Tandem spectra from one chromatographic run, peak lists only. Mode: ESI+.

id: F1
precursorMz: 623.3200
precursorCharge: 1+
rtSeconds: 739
mz_array: [623.317,567.256,511.192,510.189,509.171,455.129,454.122,435.160,434.157,433.154,379.096,378.094,377.091,337.184,336.181,280.117,279.115,273.213,272.209,271.206,244.998,239.046,224.055,223.052,216.147,215.143,189.163,148.120,147.117]
intensity_array: [100,1,3,1,1,1,1,12,14,5,1,1,1,1,1,1,1,1,1,1,2,1,1,1,1,1,1,1,2]

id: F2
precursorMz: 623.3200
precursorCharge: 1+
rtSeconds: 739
mz_array: [567.225,566.280,565.531,559.400,511.170,510.195,509.239,455.035,454.057,435.186,434.148,433.146,337.150,336.213,335.126,281.076,280.076,279.105,273.216,272.214,271.164,243.237,242.194,241.169,216.141,215.128]
intensity_array: [100,24,3,1,30,16,2,2,2,6,7,3,6,9,6,1,3,3,4,8,5,4,4,4,2,3]

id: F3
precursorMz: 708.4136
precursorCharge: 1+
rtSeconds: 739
mz_array: [691.540,690.355,681.255,672.589,665.366,654.015,651.174,650.024,645.279,643.452,640.096,623.512,622.379,621.245,470.990,346.369,330.351,309.177]
intensity_array: [69,15,9,23,13,16,11,17,21,8,14,24,100,96,4,12,6,6]

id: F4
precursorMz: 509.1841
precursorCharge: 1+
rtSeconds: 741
mz_array: [509.187,453.956,453.124,397.067,297.107,279.058,241.071,223.052]
intensity_array: [11,1,100,5,2,8,2,12]

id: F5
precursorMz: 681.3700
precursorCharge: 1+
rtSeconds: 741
mz_array: [672.724,665.522,664.581,663.383,662.486,649.370,645.432,639.344,636.771,624.329,623.329,622.411,621.370,599.320,598.268,596.615,586.506,563.089,523.341,518.413,508.546,500.516,487.675,443.272,441.917,437.249,397.979,380.421,377.939,376.403,374.693,373.128,325.058,323.209,317.258,205.021]
intensity_array: [7,1,6,13,3,2,4,6,2,6,5,100,49,4,2,6,3,2,2,2,3,2,2,1,1,2,2,2,2,1,1,1,2,3,1,1]

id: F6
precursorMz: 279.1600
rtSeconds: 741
mz_array: [223.060,215.175,205.080,193.060,187.150,166.964,149.026]
intensity_array: [14,6,100,1,1,6,25]

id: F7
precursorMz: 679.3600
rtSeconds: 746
mz_array: [662.568,661.275,653.127,649.652,644.379,643.345,635.480,623.329,621.507,620.897,619.247,616.214,612.496,611.721,604.659,597.863,594.479,593.362,587.883,563.240,561.006,552.704,536.482,507.046,482.163,475.074,459.374,441.455,431.039,379.348,357.143,323.337,270.994,266.247,256.268,252.289]
intensity_array: [100,22,8,6,7,30,6,5,21,23,26,13,5,7,5,5,46,4,19,5,8,4,9,6,9,17,7,8,5,40,11,18,5,6,7,12]

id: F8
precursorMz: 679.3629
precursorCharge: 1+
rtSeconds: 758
mz_array: [663.739,662.476,661.516,660.846,659.562,648.570,643.267,637.381,635.435,623.469,622.172,621.362,620.732,619.413,616.323,615.534,597.062,594.946,594.047,563.328,561.195,531.321,422.817,379.457,373.192,323.350,266.224]
intensity_array: [4,100,41,11,3,3,9,3,3,9,3,19,13,21,4,2,4,4,24,5,3,3,4,4,3,3,3]

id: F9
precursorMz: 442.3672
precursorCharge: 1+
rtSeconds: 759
mz_array: [424.366,385.177,384.348,382.263,373.149,357.148,210.833,203.815,129.064,122.060]
intensity_array: [15,20,13,8,5,100,5,6,6,9]

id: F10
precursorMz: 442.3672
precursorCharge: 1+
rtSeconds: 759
mz_array: [433.945,433.305,425.261,424.406,423.800,415.811,414.303,406.986,406.282,404.080,401.339,399.256,385.119,384.365,383.446,382.351,378.914,369.715,369.008,367.736,357.998,357.079,354.302,352.697,330.375,326.091,325.123,317.354,315.348,313.781,313.103,311.665,309.337,306.292,269.959,219.195]
intensity_array: [4,5,26,61,8,2,3,7,4,2,4,3,23,23,16,38,2,2,100,12,11,57,3,3,5,3,2,4,2,4,48,4,5,5,3,8]

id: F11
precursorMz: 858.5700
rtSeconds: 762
mz_array: [841.270,840.319,830.901,823.593,822.129,821.247,815.176,814.169,805.697,802.608,801.352,800.417,799.323,798.458,795.149,781.504,777.312,776.172,774.161,773.158,752.771,744.340,742.716,741.299,740.208,721.609,720.804,716.342,698.006,661.573,640.440,639.596,585.331,509.279,503.341,369.105]
intensity_array: [74,67,25,10,24,12,20,11,11,14,33,91,26,69,16,58,14,26,46,100,13,15,10,20,12,41,11,20,16,32,20,10,11,17,11,16]

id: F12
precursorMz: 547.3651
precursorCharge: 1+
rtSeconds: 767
mz_array: [538.482,530.455,529.376,528.595,515.531,511.035,504.724,503.820,503.151,491.142,489.058,487.943,487.165,473.078,464.652,462.867,461.978,435.192,432.200,431.196,415.361,413.493,363.354,329.195,311.305,293.143,265.296,263.108,237.273,227.031,219.168,213.232,210.251,209.155,135.104,121.088]
intensity_array: [3,100,64,9,3,15,4,4,11,6,33,4,17,5,8,10,14,5,3,5,7,5,5,4,3,4,4,5,5,4,3,3,8,3,5,3]

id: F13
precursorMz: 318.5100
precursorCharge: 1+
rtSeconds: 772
mz_array: [305.768,301.158,300.214,283.212,278.198,277.264,276.106,273.258,263.032,260.984,259.976,259.048,258.097,255.319,254.221,250.267,248.172,237.059,236.254,232.988,220.971,218.254,185.055,177.201,169.129,156.896,155.147,150.168,122.158,108.112,99.049,96.111,95.103]
intensity_array: [10,77,56,24,10,19,21,11,35,22,21,22,20,53,8,10,9,15,11,26,12,10,22,9,15,18,16,19,17,32,8,19,100]

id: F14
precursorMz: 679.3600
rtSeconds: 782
mz_array: [668.089,663.135,662.428,661.384,653.230,649.643,647.493,643.678,643.042,637.202,635.977,634.989,623.499,622.230,621.269,620.233,619.185,618.423,616.440,607.730,605.405,604.797,600.018,597.491,594.652,593.726,589.547,561.304,494.435,488.262,436.896,434.998,395.090,360.652,359.296,177.115]
intensity_array: [2,7,100,38,3,3,6,3,12,5,3,7,5,2,18,8,14,8,4,3,3,3,4,10,15,10,3,2,3,2,2,2,2,2,2,3]

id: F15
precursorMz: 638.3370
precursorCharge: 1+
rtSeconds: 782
mz_array: [582.246,581.241,526.184,525.180,470.121,457.381,394.089,393.087,337.026,302.951,262.803,235.965,208.124,206.921,188.954,180.941,110.113]
intensity_array: [100,14,35,9,3,2,10,11,6,2,2,2,2,2,2,2,2]

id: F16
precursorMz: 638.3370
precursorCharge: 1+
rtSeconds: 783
mz_array: [629.655,621.277,620.322,610.978,603.419,602.080,596.137,593.949,582.235,581.228,580.179,579.408,578.192,556.623,553.961,553.180,552.497,540.167,526.222,525.163,503.360,493.561,392.762,367.344,341.255]
intensity_array: [9,7,4,2,2,2,2,1,100,14,5,2,2,1,4,3,2,1,2,2,1,1,1,1,1]

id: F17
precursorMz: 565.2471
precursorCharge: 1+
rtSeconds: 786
mz_array: [548.474,547.512,546.541,535.365,529.923,528.946,521.086,510.291,509.160,507.935,507.005,505.924,505.109,481.358,480.666,479.264,453.147,448.828,397.145,377.120,373.190,363.164,335.251,321.054,317.136,307.081]
intensity_array: [4,7,3,8,1,2,2,3,100,3,4,1,4,1,4,3,6,1,3,2,1,4,1,2,1,2]

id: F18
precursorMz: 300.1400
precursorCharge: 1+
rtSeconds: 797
mz_array: [283.247,282.210,264.043,259.989,258.796,257.036,251.251,245.075,242.901,242.024,241.188,240.266,239.147,238.225,234.253,227.046,226.231,215.091,200.070,199.238,194.150,180.232,173.099,170.923,169.795,142.951,105.950,87.029,85.088,80.986]
intensity_array: [100,87,11,11,15,4,5,19,4,45,7,14,6,19,9,10,6,7,7,14,4,17,4,7,3,7,8,3,3,6]

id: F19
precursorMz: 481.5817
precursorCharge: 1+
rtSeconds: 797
mz_array: [182.112,181.108,163.075,131.049,122.090,121.087,121.063,120.081]
intensity_array: [3,100,3,1,2,79,1,10]

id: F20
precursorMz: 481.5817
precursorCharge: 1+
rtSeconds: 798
mz_array: [465.347,464.355,463.358,450.520,448.903,445.229,441.104,440.226,426.373,425.350,423.932,423.006,420.993,396.945,396.005,182.080,181.086,130.973,121.067,120.052]
intensity_array: [5,3,10,2,8,1,1,1,1,1,2,5,12,3,2,4,100,1,26,6]

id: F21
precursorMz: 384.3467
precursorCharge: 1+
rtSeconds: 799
mz_array: [384.343,367.305,366.243,352.374,349.099,348.095,343.129,342.179,340.028,338.294,328.864,328.199,326.950,326.159,325.086,324.083,308.163,302.354,299.803,298.979,298.341,272.085,270.232,269.231,252.265,226.268,219.127,214.159,206.109,203.209,174.072,156.137,114.145]
intensity_array: [100,10,7,2,3,2,2,1,2,2,2,96,8,3,6,12,1,1,2,6,1,3,2,30,2,1,2,1,4,1,1,70,3]

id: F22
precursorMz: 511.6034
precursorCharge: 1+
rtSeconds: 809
mz_array: [503.488,502.819,496.457,494.539,493.353,491.856,483.422,481.340,479.388,476.121,475.091,471.098,469.659,467.998,456.298,455.287,454.038,453.126,451.995,451.171,437.369,433.109,426.668,413.091,410.736,409.016,399.214,396.982,381.366,378.020,363.132,345.365,343.382,311.194,307.162,257.221]
intensity_array: [19,69,15,53,100,12,11,10,15,11,13,9,16,12,9,48,13,72,20,85,14,9,45,11,7,9,40,10,13,11,7,7,7,22,9,8]

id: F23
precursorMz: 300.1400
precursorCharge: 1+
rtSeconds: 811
mz_array: [283.207,282.185,273.131,271.210,270.283,264.077,259.726,258.141,254.055,253.118,242.013,241.077,240.058,227.086,226.180,225.251,215.993,214.997,207.225,206.080,202.190,186.195,164.074,154.173,152.143,137.174,127.121,106.078]
intensity_array: [100,33,3,4,7,11,6,8,3,4,25,25,14,2,6,4,4,7,2,4,6,2,3,5,2,2,3,3]

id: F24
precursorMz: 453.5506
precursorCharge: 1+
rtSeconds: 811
mz_array: [453.551,154.081,153.077,111.066,90.126]
intensity_array: [100,1,64,6,1]

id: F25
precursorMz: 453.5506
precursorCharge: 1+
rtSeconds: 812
mz_array: [435.302,394.920,393.118,154.050,153.053,111.059]
intensity_array: [4,2,3,6,100,14]

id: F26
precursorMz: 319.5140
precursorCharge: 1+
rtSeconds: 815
mz_array: [303.190,302.103,301.201,287.177,283.145,278.290,264.050,263.013,261.002,260.196,259.115,219.221,191.050,177.178,151.184,137.068,111.152]
intensity_array: [2,1,9,5,1,3,11,100,2,1,3,2,2,1,2,1,3]

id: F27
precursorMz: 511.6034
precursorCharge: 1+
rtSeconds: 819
mz_array: [502.939,495.214,494.393,493.428,480.861,479.370,476.286,475.414,474.249,471.028,465.419,455.267,454.077,453.272,452.151,451.305,448.108,437.181,433.437,430.109,429.201,427.101,425.905,412.172,405.146,395.346,393.289,391.076,375.968,329.392,311.165,283.300,269.090,256.272,198.138,129.026]
intensity_array: [44,7,32,42,5,15,6,11,10,5,5,5,11,40,14,100,6,14,17,5,6,19,11,5,4,5,4,8,5,5,10,14,5,5,4,9]

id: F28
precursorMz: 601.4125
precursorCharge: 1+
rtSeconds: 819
mz_array: [545.330,489.262,402.921,351.810,303.972,264.333,254.915,133.086,129.066,115.927]
intensity_array: [50,74,40,40,39,42,34,100,42,38]

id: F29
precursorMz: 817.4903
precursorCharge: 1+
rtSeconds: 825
mz_array: [799.540,609.370,575.501,557.436,547.200,535.440,283.002,264.991,203.069]
intensity_array: [2,1,5,29,3,29,100,3,1]

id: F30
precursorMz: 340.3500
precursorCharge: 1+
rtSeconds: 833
mz_array: [323.335,322.361,305.329,304.335,284.324,269.270,256.308,255.268,242.303,241.305,213.269,212.209,207.188,206.261,194.179,185.198,184.179,178.141,170.198,164.209,157.170,156.125,150.195,149.153,143.164,142.107,135.178,128.168,126.149,125.097,123.137,114.155,111.088,109.147,98.098,95.090]
intensity_array: [100,84,51,42,4,3,2,5,3,5,4,2,2,2,2,2,2,3,3,2,2,2,4,2,2,2,2,2,2,3,2,3,4,2,2,3]

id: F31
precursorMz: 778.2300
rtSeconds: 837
mz_array: [761.606,760.607,759.608,755.594,752.518,743.333,742.701,741.578,740.401,734.067,729.622,722.296,720.316,693.134,521.231,519.326,505.079,504.181,503.306,447.154,446.195,445.244,441.269,440.400,439.436,431.136,430.381,429.217,378.418,373.169,372.102,356.089,355.087,281.058,265.229,223.067]
intensity_array: [21,22,5,6,8,100,33,6,5,7,7,8,6,19,11,5,26,9,13,15,13,5,24,31,19,7,7,13,7,9,11,7,5,8,6,7]

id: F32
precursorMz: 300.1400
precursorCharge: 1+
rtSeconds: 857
mz_array: [283.267,282.325,280.952,263.867,263.176,262.295,258.088,256.132,255.189,246.103,245.166,244.183,242.965,240.953,240.148,237.119,225.268,224.053,218.911,214.937,199.101,197.095,170.149,134.139,129.033,111.896,98.116,88.124]
intensity_array: [100,55,3,10,4,16,10,12,15,7,7,22,8,16,24,7,6,16,6,15,11,6,8,8,10,20,4,9]

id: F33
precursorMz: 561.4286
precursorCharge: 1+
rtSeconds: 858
mz_array: [544.372,543.369,535.189,532.068,529.396,526.601,525.770,525.053,522.963,517.457,516.709,515.657,505.341,504.398,503.406,502.652,501.199,499.336,487.371,480.133,479.274,477.666,476.935,475.929,462.936,459.076,449.341,447.661,445.934,445.091,439.292,419.053,413.366,405.356,376.845,345.106]
intensity_array: [30,100,7,6,5,6,21,16,6,12,5,6,30,9,66,27,62,8,10,13,18,6,26,36,6,7,6,7,7,12,5,10,6,6,5,9]

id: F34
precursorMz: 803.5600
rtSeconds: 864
mz_array: [765.367,707.906,584.918,556.872,554.107,447.311,221.181,220.178,219.174,168.052,104.916]
intensity_array: [5,6,8,7,7,6,13,75,100,6,6]

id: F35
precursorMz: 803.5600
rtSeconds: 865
mz_array: [786.377,785.197,784.547,730.436,729.510,728.545,674.398,673.237,562.169,561.234,560.238,506.361,221.143,220.164,219.154,204.188,203.127]
intensity_array: [82,5,5,12,5,1,2,1,3,2,1,1,19,71,100,5,5]

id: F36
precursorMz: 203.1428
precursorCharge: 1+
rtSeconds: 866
mz_array: [188.153,185.201,175.808,175.207,162.037,156.950,147.827,143.075,137.112,135.147,133.134,123.156,95.013]
intensity_array: [65,67,4,100,16,6,3,47,7,14,13,16,2]

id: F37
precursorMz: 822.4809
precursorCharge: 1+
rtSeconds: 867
mz_array: [805.559,804.526,803.744,766.395,765.201,737.899,604.889,604.251,603.342,548.298,518.207,386.012,330.022,300.070]
intensity_array: [1,2,1,100,3,1,2,77,3,4,9,9,1,3]

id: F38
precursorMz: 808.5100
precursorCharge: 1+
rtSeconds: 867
mz_array: [808.515,590.348,589.345,588.341,372.180,371.177,370.174,242.160,241.157,220.178,219.174,153.010,152.007]
intensity_array: [100,8,9,3,4,11,11,2,3,2,3,1,5]

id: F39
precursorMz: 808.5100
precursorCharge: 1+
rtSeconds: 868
mz_array: [590.355,589.387,588.399,372.151,371.169,370.186,242.152,241.181]
intensity_array: [64,100,37,11,41,41,5,7]

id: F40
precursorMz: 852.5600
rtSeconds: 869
mz_array: [835.862,834.632,824.486,822.653,817.085,816.264,808.537,803.953,795.446,794.361,793.501,792.508,789.236,788.303,776.690,771.810,769.495,767.915,767.067,736.945,723.596,714.901,709.772,665.469,635.118,634.326,625.376,598.114,593.335,574.201,572.246,530.441,507.300,466.499,465.571,416.165]
intensity_array: [25,48,27,22,37,57,44,11,57,31,11,40,11,25,11,13,15,63,68,16,12,12,20,13,30,100,13,14,13,12,36,13,40,25,16,12]

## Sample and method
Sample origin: Homo sapiens
Mass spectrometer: LTQ Velos ETD
Material: cerebrospinal fluid
Clinical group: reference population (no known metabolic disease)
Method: lipidomics LC-MS/MS positive mode
Study: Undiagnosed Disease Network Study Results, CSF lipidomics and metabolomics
